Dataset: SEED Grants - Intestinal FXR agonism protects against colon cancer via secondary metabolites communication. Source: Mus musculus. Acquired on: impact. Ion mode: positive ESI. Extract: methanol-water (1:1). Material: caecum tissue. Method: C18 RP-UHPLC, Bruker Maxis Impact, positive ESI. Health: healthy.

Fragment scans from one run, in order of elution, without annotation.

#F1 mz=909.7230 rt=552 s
MZ <- c(98.989, 106.046, 109.100, 113.096, 121.097, 133.097, 135.111, 137.126, 147.116, 161.127, 165.127, 177.173, 179.159, 198.122, 203.177, 210.148, 226.115, 243.201, 261.219, 262.220, 279.227, 280.226, 297.236, 315.249, 316.263, 520.270, 576.321, 577.470, 578.472, 606.869, 728.922, 788.432, 814.977, 816.460, 871.024, 907.644)
rel_int <- c(5, 4, 11, 5, 9, 11, 5, 4, 4, 6, 4, 4, 5, 5, 4, 5, 10, 12, 21, 7, 100, 13, 27, 18, 4, 7, 5, 32, 11, 4, 5, 4, 5, 5, 4, 7)

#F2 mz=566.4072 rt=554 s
MZ <- c(101.059, 103.080, 107.085, 119.084, 142.027, 150.048, 155.010, 162.127, 163.154, 167.050, 170.114, 217.135, 268.257, 274.949, 280.252, 281.296, 282.238, 282.274, 283.278, 286.181, 286.211, 298.270, 299.301, 310.303, 311.308, 327.333, 328.341, 394.400, 395.396, 425.390, 425.487, 426.396, 507.342, 530.527, 564.516, 564.612)
rel_int <- c(5, 5, 9, 4, 4, 4, 6, 4, 5, 4, 5, 4, 6, 4, 9, 9, 4, 66, 13, 4, 7, 15, 10, 53, 11, 14, 9, 22, 5, 100, 4, 34, 5, 5, 7, 5)

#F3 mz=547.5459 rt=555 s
MZ <- c(262.059, 333.320, 334.325, 342.787, 347.310, 529.535, 530.539, 530.627, 531.549, 545.359, 547.548)
rel_int <- c(2, 35, 5, 2, 3, 100, 45, 2, 9, 2, 73)

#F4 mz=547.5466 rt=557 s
MZ <- c(105.064, 117.959, 119.084, 135.113, 138.033, 147.108, 206.152, 217.093, 219.166, 219.956, 239.180, 264.259, 265.262, 275.075, 284.809, 285.140, 289.148, 311.010, 333.322, 334.323, 361.301, 400.356, 403.275, 516.540, 522.659, 527.510, 529.469, 529.536, 530.541, 531.477, 531.564, 544.484, 545.362, 545.543, 547.546)
rel_int <- c(2, 2, 2, 2, 3, 3, 3, 3, 3, 2, 2, 3, 3, 2, 3, 3, 2, 3, 31, 18, 2, 2, 2, 3, 2, 3, 2, 100, 44, 3, 3, 2, 2, 2, 77)

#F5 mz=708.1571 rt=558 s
MZ <- c(123.109, 131.081, 167.053, 208.906, 224.057, 226.050, 227.035, 228.016, 284.799, 287.005, 293.118, 299.056, 300.059, 301.048, 325.979, 343.078, 343.999, 355.060, 355.255, 356.063, 357.062, 358.068, 359.024, 360.025, 361.026, 362.022, 374.094, 398.279, 401.292, 432.083, 433.073, 485.342, 519.731, 651.284, 705.469, 708.156)
rel_int <- c(4, 3, 9, 3, 4, 5, 4, 3, 3, 10, 4, 5, 8, 18, 4, 3, 5, 6, 4, 4, 8, 7, 11, 6, 4, 5, 5, 3, 5, 7, 4, 4, 5, 4, 9, 100)

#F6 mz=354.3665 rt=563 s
MZ <- c(139.107, 184.166, 201.941, 202.872, 276.057, 284.291, 285.291, 285.347, 293.796, 311.220, 326.322, 352.293, 354.365)
rel_int <- c(3, 2, 2, 2, 2, 52, 5, 2, 2, 2, 2, 3, 100)

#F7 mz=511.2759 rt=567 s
MZ <- c(95.089, 135.117, 142.937, 142.979, 143.943, 144.931, 145.105, 158.099, 159.116, 160.948, 161.137, 166.158, 185.943, 197.016, 212.034, 227.093, 268.261, 275.017, 338.226, 342.168, 381.739, 415.722, 448.239, 458.437, 508.578)
rel_int <- c(11, 11, 100, 5, 5, 7, 6, 7, 5, 11, 5, 5, 6, 6, 5, 5, 7, 5, 5, 7, 5, 4, 5, 5, 6)

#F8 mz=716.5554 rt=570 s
MZ <- c(252.265, 253.266, 264.264, 265.267, 266.275, 272.254, 282.276, 283.275, 506.485, 507.487, 518.485, 519.487, 520.498, 536.494, 537.499, 698.544, 699.549)
rel_int <- c(17, 3, 100, 22, 2, 3, 11, 2, 7, 3, 20, 7, 4, 12, 4, 4, 2)

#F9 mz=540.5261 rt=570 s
MZ <- c(81.072, 104.104, 109.100, 110.102, 143.083, 153.166, 179.138, 223.204, 238.252, 240.268, 253.270, 264.266, 265.023, 281.291, 282.273, 283.276, 284.290, 285.295, 296.087, 298.269, 300.283, 301.294, 309.191, 310.099, 328.037, 371.156, 389.196, 392.154, 451.170, 496.095, 522.158, 522.521, 523.515, 531.709, 538.524, 540.531)
rel_int <- c(7, 6, 4, 5, 4, 4, 4, 4, 4, 7, 7, 13, 6, 5, 100, 14, 19, 8, 4, 6, 83, 21, 5, 6, 5, 6, 5, 5, 4, 6, 4, 6, 4, 4, 91, 44)

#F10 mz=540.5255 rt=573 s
MZ <- c(86.057, 109.100, 135.120, 142.030, 185.135, 192.062, 201.153, 203.174, 240.266, 250.247, 253.267, 254.282, 264.262, 265.273, 268.258, 270.276, 271.280, 282.275, 283.279, 284.292, 299.297, 300.286, 301.288, 315.307, 328.831, 365.998, 409.308, 415.188, 420.347, 453.177, 504.463, 522.489, 538.334, 538.528, 538.681, 540.530)
rel_int <- c(3, 3, 4, 3, 4, 3, 3, 2, 4, 4, 3, 4, 8, 4, 3, 12, 3, 25, 9, 10, 3, 33, 9, 3, 3, 2, 3, 2, 2, 2, 3, 5, 3, 100, 3, 16)

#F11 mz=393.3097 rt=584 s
MZ <- c(134.093, 134.136, 135.098, 140.066, 166.076, 172.091, 180.172, 184.888, 199.024, 212.106, 216.182, 224.157, 232.170, 241.189, 263.167, 268.174, 269.095, 280.108, 322.244, 331.063, 391.189, 391.362)
rel_int <- c(100, 55, 61, 41, 53, 42, 47, 42, 43, 43, 53, 54, 61, 46, 43, 89, 42, 42, 96, 47, 78, 99)

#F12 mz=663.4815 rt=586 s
MZ <- c(128.033, 150.136, 251.219, 264.839, 266.181, 278.239, 280.260, 284.813, 308.115, 333.278, 334.234, 339.122, 341.245, 345.728, 348.253, 365.326, 377.278, 403.243, 421.259, 422.265, 489.406, 498.984, 500.424, 576.450, 577.449, 602.509, 627.409, 645.467, 646.485, 649.485, 650.488, 661.474, 661.561, 663.482)
rel_int <- c(7, 3, 3, 3, 3, 3, 3, 5, 3, 3, 6, 3, 3, 3, 3, 3, 3, 3, 16, 3, 5, 3, 3, 15, 8, 3, 5, 5, 6, 3, 3, 4, 4, 100)

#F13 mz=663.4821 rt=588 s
MZ <- c(115.087, 128.029, 128.054, 137.084, 147.063, 149.091, 165.065, 237.222, 260.242, 295.273, 300.924, 328.130, 334.230, 335.233, 403.264, 421.262, 422.263, 425.381, 434.282, 435.268, 440.306, 506.285, 531.447, 558.437, 576.453, 576.528, 577.260, 577.451, 578.466, 594.496, 595.510, 600.681, 602.482, 645.464, 646.473, 663.481)
rel_int <- c(1, 2, 1, 1, 1, 1, 1, 1, 1, 1, 1, 1, 2, 1, 2, 16, 3, 1, 1, 1, 1, 1, 1, 2, 17, 1, 1, 3, 2, 1, 1, 1, 1, 3, 2, 100)

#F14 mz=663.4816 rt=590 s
MZ <- c(97.061, 124.000, 128.034, 145.057, 163.073, 236.203, 238.230, 249.107, 267.259, 292.083, 296.240, 334.233, 391.246, 393.140, 403.248, 407.257, 417.271, 421.260, 422.263, 424.272, 435.271, 515.459, 558.444, 559.435, 576.453, 577.452, 578.459, 595.491, 601.477, 602.492, 611.427, 617.411, 645.476, 645.618, 646.480, 663.481)
rel_int <- c(1, 1, 2, 1, 1, 1, 1, 1, 1, 1, 1, 3, 1, 1, 2, 1, 1, 14, 3, 2, 4, 1, 2, 1, 16, 6, 2, 1, 2, 1, 1, 1, 4, 1, 4, 100)

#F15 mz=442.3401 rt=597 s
MZ <- c(112.994, 125.131, 146.093, 184.884, 229.108, 281.177, 289.212, 300.181, 399.231, 442.338)
rel_int <- c(6, 7, 6, 8, 6, 5, 5, 5, 6, 100)

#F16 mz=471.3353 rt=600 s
MZ <- c(133.023, 133.078, 134.040, 178.055, 185.067, 203.129, 207.085, 223.089, 244.114, 245.123, 343.214, 362.309, 383.285, 384.289, 468.358, 469.362, 471.335)
rel_int <- c(51, 4, 4, 4, 4, 4, 4, 4, 12, 6, 5, 4, 28, 8, 100, 76, 65)

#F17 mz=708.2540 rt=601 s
MZ <- c(317.036, 333.062, 335.064, 433.106, 589.290, 651.199, 652.195, 653.196, 667.228, 667.329, 667.734, 668.231, 668.716, 669.222, 670.226, 671.210, 685.233, 686.242, 687.233, 708.253)
rel_int <- c(2, 4, 3, 5, 2, 12, 3, 8, 100, 2, 4, 56, 4, 62, 15, 6, 6, 4, 10, 4)

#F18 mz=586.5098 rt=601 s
MZ <- c(82.064, 117.068, 171.111, 174.140, 187.006, 252.264, 264.265, 265.269, 282.274, 283.277, 471.337, 550.490, 551.486, 574.421, 584.583)
rel_int <- c(3, 3, 2, 2, 2, 10, 100, 19, 19, 2, 7, 2, 2, 3, 3)

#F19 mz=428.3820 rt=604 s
MZ <- c(95.088, 97.101, 105.070, 109.098, 111.113, 121.100, 123.115, 134.101, 135.111, 146.102, 147.112, 149.125, 159.123, 161.123, 163.145, 165.159, 175.147, 180.142, 188.151, 201.166, 203.176, 204.171, 205.119, 212.151, 227.182, 235.185, 241.187, 255.220, 298.259, 330.281, 339.301, 371.257, 395.353, 396.364, 410.373, 428.385)
rel_int <- c(7, 8, 14, 14, 7, 7, 22, 7, 7, 12, 14, 19, 7, 9, 12, 7, 9, 8, 7, 15, 11, 11, 9, 7, 7, 11, 9, 7, 7, 7, 9, 7, 8, 8, 7, 100)

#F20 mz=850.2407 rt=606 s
MZ <- c(101.068, 167.052, 223.061, 225.041, 268.983, 281.048, 285.005, 286.013, 287.006, 297.077, 299.057, 299.152, 300.056, 301.056, 302.209, 303.012, 317.058, 341.011, 343.013, 344.970, 355.066, 356.065, 357.068, 359.022, 360.026, 371.098, 372.093, 373.077, 374.077, 429.086, 430.087, 431.083, 445.102, 447.098, 504.103, 755.467)
rel_int <- c(3, 11, 29, 13, 7, 14, 17, 3, 4, 10, 36, 4, 11, 6, 3, 5, 3, 11, 5, 4, 100, 27, 16, 48, 5, 32, 14, 19, 7, 34, 10, 5, 7, 3, 3, 3)

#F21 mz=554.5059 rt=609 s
MZ <- c(252.265, 253.266, 264.264, 265.267, 266.274, 282.275, 283.278, 518.485, 538.510)
rel_int <- c(25, 5, 100, 19, 2, 16, 2, 2, 2)

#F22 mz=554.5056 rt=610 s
MZ <- c(237.216, 247.241, 252.266, 253.268, 264.265, 265.268, 266.279, 270.277, 282.274, 283.278, 284.285, 300.284, 506.490, 518.478, 538.512)
rel_int <- c(3, 2, 29, 5, 100, 23, 2, 2, 30, 6, 3, 5, 2, 3, 4)

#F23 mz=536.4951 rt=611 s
MZ <- c(93.070, 95.091, 99.042, 133.097, 177.158, 252.266, 254.252, 260.194, 262.246, 264.264, 265.268, 266.271, 280.253, 282.270, 282.302, 299.172, 300.067, 347.116, 365.162, 519.485, 536.503)
rel_int <- c(8, 8, 10, 7, 6, 27, 5, 5, 11, 100, 17, 6, 6, 14, 7, 7, 8, 8, 6, 7, 9)

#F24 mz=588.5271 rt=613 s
MZ <- c(93.074, 147.114, 161.128, 175.143, 232.950, 247.235, 248.948, 251.084, 252.264, 253.272, 255.283, 262.261, 264.264, 265.270, 266.278, 267.283, 282.273, 283.275, 294.240, 297.215, 307.231, 412.194, 544.350, 571.564, 586.290, 586.423, 586.483, 586.577)
rel_int <- c(7, 5, 4, 4, 5, 4, 7, 4, 8, 8, 6, 6, 100, 31, 5, 7, 30, 7, 5, 4, 7, 5, 4, 6, 6, 4, 5, 12)

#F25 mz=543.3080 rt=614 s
MZ <- c(119.009, 133.020, 140.063, 170.051, 203.132, 226.258, 231.095, 233.140, 242.109, 252.261, 272.071, 300.282, 323.252, 371.159, 398.027, 408.332, 411.316, 412.309, 414.314, 485.351, 486.353, 540.441, 540.546, 541.544)
rel_int <- c(11, 13, 3, 3, 4, 4, 4, 4, 4, 9, 4, 5, 4, 4, 4, 4, 7, 3, 3, 100, 23, 4, 27, 17)

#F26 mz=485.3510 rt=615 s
MZ <- c(119.007, 161.040, 196.860, 219.182, 226.046, 242.185, 325.152, 410.369, 412.320, 483.375, 485.349)
rel_int <- c(54, 6, 5, 6, 8, 7, 6, 5, 14, 5, 100)

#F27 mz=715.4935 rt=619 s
MZ <- c(149.128, 158.057, 159.062, 162.016, 165.089, 166.087, 176.116, 243.147, 244.159, 285.214, 287.134, 288.145, 289.052, 355.067, 359.012, 397.274, 420.274, 421.036, 433.327, 449.199, 481.574, 485.491, 546.484, 589.455, 592.527, 667.422, 685.495, 713.480, 713.565, 713.816)
rel_int <- c(4, 13, 6, 4, 100, 14, 5, 20, 5, 4, 21, 12, 6, 11, 5, 5, 5, 5, 5, 7, 5, 5, 5, 6, 7, 7, 5, 7, 5, 5)

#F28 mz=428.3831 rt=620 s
MZ <- c(97.098, 101.059, 107.084, 110.104, 123.117, 133.098, 147.114, 148.120, 149.125, 165.086, 173.131, 179.180, 194.152, 201.159, 203.174, 215.183, 223.096, 236.125, 242.081, 258.080, 264.111, 282.825, 290.256, 317.239, 344.176, 344.300, 371.163, 387.227, 389.249, 428.384)
rel_int <- c(11, 4, 4, 5, 5, 7, 15, 5, 5, 5, 4, 5, 6, 4, 10, 6, 4, 4, 6, 4, 4, 5, 4, 4, 6, 5, 4, 7, 4, 100)

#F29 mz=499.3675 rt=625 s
MZ <- c(133.021, 183.117, 309.172, 333.270, 385.074, 397.308, 411.313, 412.321, 429.330, 497.387, 499.366)
rel_int <- c(50, 4, 3, 3, 3, 4, 20, 4, 4, 3, 100)

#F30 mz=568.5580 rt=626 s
MZ <- c(123.112, 133.020, 140.110, 144.142, 148.957, 150.958, 159.076, 163.022, 185.042, 198.217, 204.012, 213.039, 227.255, 247.118, 254.276, 258.144, 264.263, 265.270, 266.285, 278.279, 282.274, 284.286, 299.297, 300.283, 312.319, 317.175, 349.188, 372.167, 412.322, 424.288, 499.367, 500.369, 501.385, 504.554, 565.326, 566.558)
rel_int <- c(4, 16, 4, 5, 9, 4, 5, 4, 4, 4, 7, 6, 4, 5, 4, 4, 12, 6, 4, 6, 23, 6, 4, 29, 10, 5, 4, 4, 5, 4, 100, 30, 10, 5, 11, 31)

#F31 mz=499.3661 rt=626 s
MZ <- c(133.022, 134.027, 135.024, 151.030, 367.193, 411.318, 422.384, 499.364)
rel_int <- c(98, 5, 2, 2, 2, 17, 2, 100)

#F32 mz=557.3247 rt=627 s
MZ <- c(95.084, 131.065, 133.022, 134.025, 165.125, 176.147, 266.281, 280.066, 292.146, 294.236, 295.223, 352.057, 411.315, 499.366, 500.369, 501.386, 521.524, 554.560, 555.565)
rel_int <- c(2, 2, 38, 2, 3, 2, 5, 2, 2, 4, 4, 2, 12, 100, 45, 4, 2, 8, 5)

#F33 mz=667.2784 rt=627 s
MZ <- c(129.986, 133.021, 134.023, 180.077, 192.022, 358.233, 360.022, 411.312, 441.334, 499.367, 500.373, 501.388, 513.360, 522.497, 573.404, 610.490, 664.481)
rel_int <- c(2, 25, 5, 3, 3, 4, 2, 3, 3, 100, 33, 3, 4, 2, 2, 3, 4)

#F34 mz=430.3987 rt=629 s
MZ <- c(79.054, 107.086, 109.098, 111.123, 121.099, 123.116, 133.099, 135.116, 137.130, 140.103, 145.100, 147.115, 148.119, 149.130, 161.130, 163.145, 173.132, 175.145, 176.151, 195.159, 201.163, 202.166, 203.179, 215.176, 217.191, 229.193, 235.238, 243.215, 244.213, 257.223, 289.283, 301.289, 397.380, 398.381, 412.385, 430.398)
rel_int <- c(2, 6, 2, 2, 7, 2, 5, 6, 2, 2, 2, 6, 2, 7, 9, 2, 3, 4, 2, 2, 3, 2, 3, 7, 2, 3, 2, 2, 2, 5, 3, 2, 13, 5, 2, 100)

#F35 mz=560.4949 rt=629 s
MZ <- c(109.099, 118.999, 179.135, 189.106, 248.241, 264.265, 266.279, 267.287, 277.212, 294.233, 295.222, 346.342, 475.375, 499.366, 500.373, 515.297, 515.335, 539.368, 542.481, 557.533, 558.445, 558.529, 558.581, 560.494)
rel_int <- c(3, 3, 3, 5, 3, 4, 22, 3, 9, 9, 5, 3, 3, 8, 4, 3, 4, 3, 4, 10, 7, 6, 3, 100)

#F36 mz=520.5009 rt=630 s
MZ <- c(252.262, 253.269, 264.265, 265.268, 282.276, 283.274)
rel_int <- c(14, 4, 100, 17, 16, 5)

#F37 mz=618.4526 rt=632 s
MZ <- c(141.062, 168.002, 181.066, 181.131, 195.038, 244.922, 244.952, 247.936, 252.993, 299.085, 309.947, 321.240, 331.950, 416.959, 455.981, 477.976, 539.998, 540.037, 558.009, 560.492, 561.375, 561.518, 563.376, 571.576, 598.369, 604.452, 615.481, 616.387, 616.554)
rel_int <- c(14, 32, 17, 17, 33, 15, 14, 18, 14, 16, 15, 27, 21, 16, 25, 30, 77, 24, 35, 100, 39, 15, 19, 17, 24, 24, 18, 18, 18)

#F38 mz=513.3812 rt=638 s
MZ <- c(133.024, 147.037, 190.040, 290.820, 381.834, 411.318, 451.995, 510.261, 513.381)
rel_int <- c(6, 100, 6, 5, 5, 11, 5, 5, 55)

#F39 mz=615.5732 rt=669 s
MZ <- c(144.069, 196.859, 250.251, 443.367, 553.984, 559.516, 613.550, 615.570)
rel_int <- c(3, 3, 3, 2, 3, 5, 2, 100)

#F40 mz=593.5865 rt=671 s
MZ <- c(138.905, 153.980, 227.881, 262.253, 280.254, 309.324, 310.306, 311.309, 327.331, 368.983, 399.258, 474.287, 474.360, 545.369, 557.329, 590.436)
rel_int <- c(7, 7, 4, 13, 7, 23, 100, 21, 17, 4, 5, 5, 5, 4, 4, 5)

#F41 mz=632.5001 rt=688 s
MZ <- c(80.976, 95.085, 107.087, 151.074, 167.105, 177.087, 202.123, 204.097, 205.128, 217.143, 226.218, 232.122, 253.043, 278.113, 285.013, 293.135, 321.167, 324.143, 336.177, 338.173, 349.180, 350.173, 351.188, 353.198, 354.206, 366.205, 588.442, 589.435, 602.451, 615.481, 616.476, 617.464, 618.481, 630.019, 630.487, 632.498)
rel_int <- c(2, 2, 2, 9, 3, 5, 22, 3, 6, 4, 3, 2, 2, 3, 2, 3, 2, 2, 2, 7, 3, 4, 3, 5, 3, 6, 4, 4, 2, 4, 13, 5, 3, 2, 2, 100)

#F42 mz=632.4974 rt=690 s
MZ <- c(151.075, 177.088, 191.101, 202.122, 203.122, 205.123, 206.123, 216.134, 217.149, 218.151, 305.139, 306.144, 321.166, 323.146, 324.158, 338.172, 349.175, 350.179, 351.182, 353.197, 354.205, 355.211, 366.203, 367.203, 415.356, 416.359, 572.439, 588.430, 589.441, 603.459, 604.454, 614.477, 615.479, 616.465, 617.468, 632.498)
rel_int <- c(7, 3, 1, 14, 2, 1, 2, 2, 3, 2, 2, 1, 2, 1, 1, 6, 5, 2, 1, 4, 3, 1, 9, 2, 1, 1, 2, 2, 2, 1, 2, 2, 2, 17, 5, 100)

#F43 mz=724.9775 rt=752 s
MZ <- c(204.971, 264.874, 282.885, 336.791, 350.830, 390.902, 404.812, 418.850, 436.799, 449.698, 470.693, 500.557, 517.174, 552.133, 560.996, 579.324, 582.027, 582.265, 597.195, 601.933, 602.029, 620.618, 622.021, 623.030, 623.130, 637.941, 663.947, 681.960, 683.961, 685.949, 701.967, 702.962, 703.965, 704.977, 711.963, 713.958)
rel_int <- c(4, 4, 5, 4, 5, 4, 4, 5, 6, 5, 4, 6, 4, 4, 6, 4, 11, 4, 5, 5, 10, 4, 4, 4, 4, 7, 6, 16, 20, 10, 100, 9, 42, 8, 9, 7)
